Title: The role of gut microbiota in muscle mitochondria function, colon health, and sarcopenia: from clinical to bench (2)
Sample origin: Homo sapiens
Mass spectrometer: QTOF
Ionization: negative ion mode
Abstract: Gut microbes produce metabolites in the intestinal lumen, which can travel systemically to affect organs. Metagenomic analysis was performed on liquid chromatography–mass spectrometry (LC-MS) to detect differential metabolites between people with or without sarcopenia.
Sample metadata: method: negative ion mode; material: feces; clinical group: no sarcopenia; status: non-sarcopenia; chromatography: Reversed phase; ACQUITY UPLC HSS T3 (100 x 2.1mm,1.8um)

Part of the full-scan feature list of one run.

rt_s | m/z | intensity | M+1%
45 | 124.991 | 8.3e2 | -
45 | 403.058 | 6.9e2 | -
45 | 228.036 | 5.6e2 | -
45 | 139.007 | 5.4e2 | -
45 | 372.938 | 3.5e2 | -
46 | 230.052 | 1.1e3 | -
46 | 300.039 | 5.8e2 | -
46 | 152.987 | 5.5e2 | -
46 | 274.961 | 4.7e2 | -
46 | 312.054 | 4.3e2 | -
46 | 350.948 | 4.1e2 | -
46 | 356.962 | 3.7e2 | -
46 | 80.965 | 3.6e2 | -
46 | 273.058 | 1.1e3 | -
46 | 472.969 | 6.3e2 | -
46 | 246.030 | 5.4e2 | -
46 | 174.993 | 5.4e2 | -
46 | 262.074 | 5.1e2 | -
46 | 454.938 | 4.7e2 | -
46 | 281.996 | 3.9e2 | -
46 | 104.036 | 3.1e2 | -
47 | 636.971 | 9.8e2 | -
47 | 206.010 | 8.7e2 | -
47 | 220.996 | 7.1e2 | -
47 | 465.006 | 6.9e2 | -
47 | 500.975 | 6.5e2 | -
47 | 158.037 | 6.0e2 | -
47 | 718.972 | 6.0e2 | -
47 | 240.970 | 5.4e2 | -
47 | 278.052 | 4.6e2 | -
47 | 221.984 | 3.6e2 | -
47 | 418.972 | 1.3e3 | -
47 | 560.986 | 1.3e3 | -
47 | 336.968 | 1.1e3 | -
47 | 412.957 | 7.5e2 | -
47 | 434.946 | 7.2e2 | -
47 | 158.990 | 5.9e2 | -
47 | 170.045 | 5.0e2 | -
47 | 261.053 | 2.9e2 | -
48 | 438.063 | 1.3e3 | -
48 | 241.079 | 9.3e2 | -
48 | 454.039 | 8.0e2 | -
48 | 326.169 | 6.9e2 | -
48 | 187.010 | 5.1e2 | -
48 | 196.059 | 4.9e2 | -
48 | 231.050 | 3.5e2 | -
48 | 223.138 | 6.8e2 | -
48 | 313.106 | 6.0e2 | -
48 | 184.061 | 5.8e2 | -
48 | 153.019 | 2.9e2 | -
49 | 132.067 | 1.1e3 | -
49 | 142.051 | 9.4e2 | -
49 | 83.014 | 7.2e2 | -
49 | 280.103 | 6.6e2 | -
49 | 115.052 | 5.8e2 | -
49 | 55.019 | 5.5e2 | -
49 | 95.015 | 4.9e2 | -
49 | 317.145 | 4.6e2 | -
49 | 261.108 | 4.3e2 | -
49 | 981.017 | 3.9e2 | -
49 | 424.229 | 3.7e2 | -
49 | 380.166 | 1.2e3 | -
49 | 131.082 | 1.2e3 | -
49 | 131.035 | 1.0e3 | -
49 | 146.083 | 8.4e2 | -
49 | 300.126 | 8.2e2 | -
49 | 171.077 | 7.1e2 | -
49 | 145.062 | 6.8e2 | -
49 | 187.072 | 6.3e2 | -
49 | 154.062 | 6.2e2 | -
49 | 117.056 | 4.6e2 | -
49 | 94.031 | 4.1e2 | -
49 | 442.154 | 3.1e2 | -
49 | 223.082 | 3.0e2 | -
50 | 200.056 | 1.1e3 | -
50 | 244.093 | 1.0e3 | -
50 | 155.035 | 9.0e2 | -
50 | 73.030 | 8.6e2 | -
50 | 158.046 | 8.6e2 | -
50 | 503.160 | 8.1e2 | -
50 | 383.117 | 7.8e2 | -
50 | 251.077 | 7.5e2 | -
50 | 253.092 | 6.6e2 | -
50 | 215.104 | 6.4e2 | -
50 | 126.003 | 6.1e2 | -
50 | 269.055 | 6.0e2 | -
50 | 281.087 | 5.7e2 | -
50 | 379.081 | 5.6e2 | -
50 | 278.087 | 5.4e2 | -
50 | 110.959 | 5.2e2 | -
50 | 299.135 | 5.1e2 | -
50 | 302.136 | 4.7e2 | -
50 | 384.150 | 4.6e2 | -
50 | 262.091 | 4.6e2 | -
50 | 108.046 | 4.1e2 | -
50 | 387.059 | 4.1e2 | -
50 | 112.041 | 4.0e2 | -
50 | 158.082 | 3.9e2 | -
50 | 156.067 | 3.8e2 | -
50 | 213.088 | 3.3e2 | -
50 | 105.020 | 1.3e3 | -
50 | 115.004 | 1.1e3 | -
50 | 207.051 | 1.1e3 | -
50 | 419.128 | 1.0e3 | -
50 | 347.108 | 1.0e3 | -
50 | 99.009 | 9.8e2 | -
50 | 258.058 | 9.7e2 | -
50 | 295.103 | 9.4e2 | -
50 | 103.040 | 8.8e2 | -
50 | 485.150 | 8.4e2 | -
50 | 290.088 | 8.2e2 | -
50 | 371.119 | 7.5e2 | -
50 | 363.139 | 7.0e2 | -
50 | 176.057 | 6.6e2 | -
50 | 515.161 | 6.3e2 | -
50 | 216.089 | 6.3e2 | -
50 | 117.020 | 6.1e2 | -
50 | 308.099 | 5.8e2 | -
50 | 347.072 | 5.6e2 | -
50 | 257.067 | 5.4e2 | -
50 | 317.063 | 5.1e2 | -
50 | 157.014 | 4.4e2 | -
50 | 473.149 | 4.0e2 | -
50 | 217.083 | 3.8e2 | -
50 | 353.108 | 3.7e2 | -
50 | 314.056 | 3.6e2 | -
50 | 382.134 | 3.4e2 | -
50 | 226.083 | 3.2e2 | -
50 | 287.078 | 3.1e2 | -
50 | 127.041 | 3.0e2 | -
50 | 421.072 | 2.6e2 | -
51 | 110.985 | 1.2e3 | -
51 | 356.120 | 1.2e3 | -
51 | 292.103 | 1.2e3 | -
51 | 242.077 | 1.1e3 | -
51 | 166.018 | 1.1e3 | -
51 | 350.109 | 1.1e3 | -
51 | 361.123 | 1.1e3 | -
51 | 133.015 | 9.3e2 | -
51 | 305.087 | 8.6e2 | -
51 | 495.182 | 8.4e2 | -
51 | 299.099 | 8.1e2 | -
51 | 169.062 | 7.1e2 | -
51 | 217.032 | 7.0e2 | -
51 | 204.052 | 6.6e2 | -
51 | 237.061 | 6.6e2 | -
51 | 181.017 | 6.2e2 | -
51 | 143.035 | 6.0e2 | -
51 | 457.154 | 5.9e2 | -
51 | 167.036 | 5.9e2 | -
51 | 521.126 | 5.7e2 | -
51 | 186.041 | 5.6e2 | -
51 | 399.113 | 5.3e2 | -
51 | 331.078 | 5.2e2 | -
51 | 401.128 | 5.1e2 | -
51 | 456.172 | 5.1e2 | -
51 | 309.084 | 4.8e2 | -
51 | 357.104 | 4.7e2 | -
51 | 230.067 | 4.6e2 | -
51 | 218.066 | 4.6e2 | -
51 | 303.120 | 4.5e2 | -
51 | 365.108 | 4.5e2 | -
51 | 285.083 | 4.5e2 | -
51 | 99.046 | 4.3e2 | -
51 | 355.123 | 4.3e2 | -
51 | 235.080 | 4.2e2 | -
51 | 321.081 | 4.1e2 | -
51 | 306.085 | 3.8e2 | -
51 | 539.139 | 3.8e2 | -
51 | 185.022 | 3.4e2 | -
51 | 219.051 | 3.4e2 | -
51 | 145.051 | 3.3e2 | -
51 | 307.102 | 3.1e2 | -
51 | 258.992 | 1.3e3 | -
51 | 366.114 | 1.3e3 | -
51 | 197.067 | 1.1e3 | -
51 | 80.966 | 1.0e3 | -
51 | 152.986 | 8.3e2 | -
51 | 215.057 | 7.6e2 | -
51 | 263.076 | 7.0e2 | -
51 | 271.058 | 6.4e2 | -
51 | 437.091 | 5.9e2 | -
51 | 272.079 | 5.7e2 | -
51 | 139.007 | 5.7e2 | -
51 | 404.104 | 5.6e2 | -
51 | 343.994 | 5.6e2 | -
51 | 225.007 | 5.0e2 | -
51 | 418.115 | 4.6e2 | -
51 | 97.030 | 4.5e2 | -
51 | 363.090 | 3.7e2 | -
51 | 955.969 | 3.5e2 | -
51 | 257.042 | 3.1e2 | -
51 | 301.069 | 2.8e2 | -
52 | 279.038 | 1.2e3 | -
52 | 111.020 | 1.0e3 | -
52 | 300.038 | 6.8e2 | -
52 | 151.040 | 1.2e3 | -
52 | 137.025 | 5.4e2 | -
52 | 199.062 | 4.6e2 | -
53 | 151.026 | 6.1e2 | -
53 | 194.955 | 6.8e2 | -
53 | 178.978 | 6.0e2 | -
53 | 318.992 | 5.4e2 | -
53 | 301.025 | 4.9e2 | -
53 | 283.025 | 4.4e2 | -
53 | 141.004 | 4.1e2 | -
53 | 180.034 | 3.3e2 | -
54 | 192.958 | 1.3e3 | -
54 | 176.981 | 1.0e3 | -
54 | 157.036 | 9.3e2 | -
54 | 377.966 | 6.7e2 | -
54 | 397.008 | 6.6e2 | -
54 | 334.969 | 6.4e2 | -
54 | 348.986 | 5.7e2 | -
54 | 206.975 | 5.6e2 | -
54 | 299.005 | 5.4e2 | -
54 | 336.941 | 4.5e2 | -
54 | 205.998 | 4.2e2 | -
54 | 236.948 | 3.4e2 | -
54 | 291.988 | 9.5e2 | -
54 | 222.953 | 6.6e2 | -
54 | 267.944 | 5.6e2 | -
54 | 181.995 | 4.7e2 | -
54 | 179.015 | 4.0e2 | -
54 | 232.975 | 3.4e2 | -
54 | 263.993 | 3.0e2 | -
55 | 165.913 | 6.2e2 | -
55 | 119.947 | 5.6e2 | -
55 | 225.931 | 5.5e2 | -
55 | 195.933 | 4.9e2 | -
55 | 221.025 | 4.4e2 | -
55 | 276.933 | 3.1e2 | -
56 | 178.951 | 1.2e3 | -
56 | 244.166 | 4.2e2 | -
56 | 184.063 | 4.0e2 | -
56 | 269.914 | 3.9e2 | -
56 | 78.035 | 8.9e2 | -
56 | 122.025 | 8.3e2 | -
56 | 267.073 | 5.3e2 | -
56 | 243.898 | 3.8e2 | -
56 | 201.889 | 2.9e2 | -
56 | 132.030 | 2.5e2 | -
57 | 130.943 | 5.8e2 | -
57 | 221.845 | 4.5e2 | -
57 | 247.113 | 3.2e2 | -
57 | 209.949 | 4.5e2 | -
57 | 197.904 | 3.8e2 | -
57 | 459.063 | 2.9e2 | -
58 | 186.040 | 4.1e2 | -
58 | 303.921 | 3.1e2 | -
59 | 216.910 | 4.9e2 | -
59 | 281.248 | 4.5e2 | -
59 | 189.041 | 2.9e2 | -
60 | 258.992 | 4.2e2 | -
60 | 174.077 | 4.0e2 | -
60 | 117.020 | 3.6e2 | -
60 | 204.051 | 3.2e2 | -
60 | 332.019 | 8.0e2 | -
60 | 214.018 | 6.3e2 | -
61 | 372.051 | 9.7e2 | -
61 | 309.945 | 6.3e2 | -
61 | 339.129 | 5.7e2 | -
61 | 290.010 | 4.4e2 | -
61 | 115.004 | 3.9e2 | -
61 | 121.030 | 3.2e2 | -
61 | 307.975 | 2.9e2 | -
61 | 392.119 | 2.8e2 | -
61 | 83.051 | 1.1e3 | -
61 | 217.025 | 9.6e2 | -
61 | 142.051 | 4.6e2 | -
61 | 81.035 | 4.0e2 | -
61 | 408.028 | 3.5e2 | -
62 | 241.069 | 1.2e3 | -
62 | 157.051 | 9.2e2 | -
62 | 301.973 | 8.0e2 | -
62 | 317.055 | 5.5e2 | -
62 | 85.066 | 4.9e2 | -
62 | 294.983 | 4.0e2 | -
62 | 343.941 | 3.4e2 | -
62 | 184.062 | 3.3e2 | -
62 | 379.918 | 2.9e2 | -
63 | 955.968 | 2.9e2 | -
64 | 184.073 | 3.6e2 | -
64 | 384.935 | 3.3e2 | -
64 | 165.913 | 3.1e2 | -
64 | 339.094 | 2.9e2 | -
65 | 393.893 | 4.8e2 | -
65 | 303.921 | 4.2e2 | -
65 | 259.816 | 5.6e2 | -
65 | 378.917 | 4.7e2 | -
66 | 179.841 | 5.0e2 | -
66 | 177.845 | 4.8e2 | -
66 | 176.837 | 1.2e3 | -
66 | 178.834 | 9.1e2 | -
66 | 201.802 | 8.5e2 | -
66 | 187.108 | 8.3e2 | -
67 | 217.119 | 7.3e2 | -
67 | 204.087 | 1.2e3 | -
67 | 197.068 | 9.9e2 | -
67 | 368.082 | 9.0e2 | -
67 | 97.960 | 8.6e2 | -
67 | 361.124 | 6.7e2 | -
67 | 128.036 | 6.1e2 | -
67 | 148.043 | 5.9e2 | -
67 | 204.052 | 5.5e2 | -
67 | 133.015 | 5.5e2 | -
67 | 173.045 | 4.3e2 | -
67 | 81.954 | 2.9e2 | -
67 | 983.991 | 2.9e2 | -
68 | 134.047 | 1.2e3 | -
68 | 189.040 | 1.0e3 | -
68 | 82.954 | 9.2e2 | -
68 | 228.099 | 8.4e2 | -
68 | 199.062 | 6.6e2 | -
68 | 144.067 | 6.0e2 | -
68 | 233.066 | 5.7e2 | -
68 | 359.075 | 5.1e2 | -
68 | 305.086 | 4.9e2 | -
68 | 294.084 | 4.8e2 | -
68 | 129.020 | 4.7e2 | -
68 | 197.045 | 4.3e2 | -
68 | 173.093 | 3.7e2 | -
68 | 88.989 | 3.4e2 | -
68 | 80.965 | 3.4e2 | -
68 | 341.065 | 3.1e2 | -
68 | 108.020 | 9.3e2 | -
68 | 292.103 | 5.2e2 | -
68 | 257.077 | 4.1e2 | -
68 | 231.135 | 3.6e2 | -
69 | 248.022 | 1.2e3 | -
69 | 258.992 | 9.0e2 | -
69 | 341.033 | 6.5e2 | -
69 | 110.025 | 4.7e2 | -
69 | 367.926 | 1.1e3 | -
69 | 403.903 | 1.0e3 | -
69 | 369.924 | 7.8e2 | -
69 | 200.056 | 6.9e2 | -
69 | 405.900 | 6.0e2 | -
69 | 217.003 | 5.1e2 | -
69 | 241.071 | 4.8e2 | -
69 | 195.033 | 3.0e2 | -
70 | 337.044 | 3.8e2 | -
70 | 379.918 | 3.1e2 | -
70 | 174.077 | 7.3e2 | -
70 | 332.019 | 6.4e2 | -
70 | 115.040 | 3.5e2 | -
70 | 343.942 | 3.0e2 | -
70 | 393.063 | 3.0e2 | -
70 | 981.016 | 2.9e2 | -
71 | 161.045 | 1.3e3 | -
71 | 322.907 | 6.2e2 | -
71 | 173.082 | 6.2e2 | -
71 | 420.081 | 5.4e2 | -
71 | 339.129 | 5.0e2 | -
71 | 219.022 | 4.0e2 | -
71 | 217.025 | 1.2e3 | -
71 | 408.027 | 1.1e3 | -
71 | 213.994 | 5.5e2 | -
71 | 123.047 | 4.7e2 | -
71 | 471.026 | 4.3e2 | -
71 | 410.024 | 3.9e2 | -
72 | 85.066 | 1.3e3 | -
72 | 244.044 | 1.3e3 | -
72 | 81.035 | 1.2e3 | -
72 | 517.159 | 1.1e3 | -
72 | 319.139 | 1.1e3 | -
72 | 455.054 | 8.1e2 | -
72 | 95.051 | 7.9e2 | -
72 | 142.051 | 7.4e2 | -
72 | 310.949 | 6.3e2 | -
72 | 357.091 | 5.7e2 | -
72 | 141.056 | 5.5e2 | -
72 | 392.119 | 5.0e2 | -
72 | 417.108 | 4.2e2 | -
72 | 69.035 | 3.9e2 | -
72 | 100.041 | 3.3e2 | -
72 | 309.945 | 1.0e3 | -
72 | 281.936 | 5.5e2 | -
72 | 154.052 | 5.5e2 | -
72 | 317.912 | 5.0e2 | -
72 | 85.030 | 4.8e2 | -
72 | 388.987 | 4.1e2 | -
72 | 388.010 | 3.0e2 | -
73 | 287.925 | 7.9e2 | -
73 | 299.889 | 4.2e2 | -
73 | 184.062 | 3.9e2 | -
73 | 263.913 | 3.5e2 | -
74 | 334.029 | 1.0e3 | -
74 | 303.099 | 6.6e2 | -
74 | 259.129 | 4.1e2 | -
74 | 319.063 | 3.0e2 | -
74 | 241.081 | 1.2e3 | -
74 | 179.039 | 1.1e3 | -
74 | 296.007 | 6.9e2 | -
74 | 210.940 | 6.3e2 | -
74 | 175.972 | 3.3e2 | -
75 | 127.871 | 1.1e3 | -
75 | 206.021 | 7.6e2 | -
75 | 256.960 | 4.1e2 | -
75 | 272.929 | 4.1e2 | -
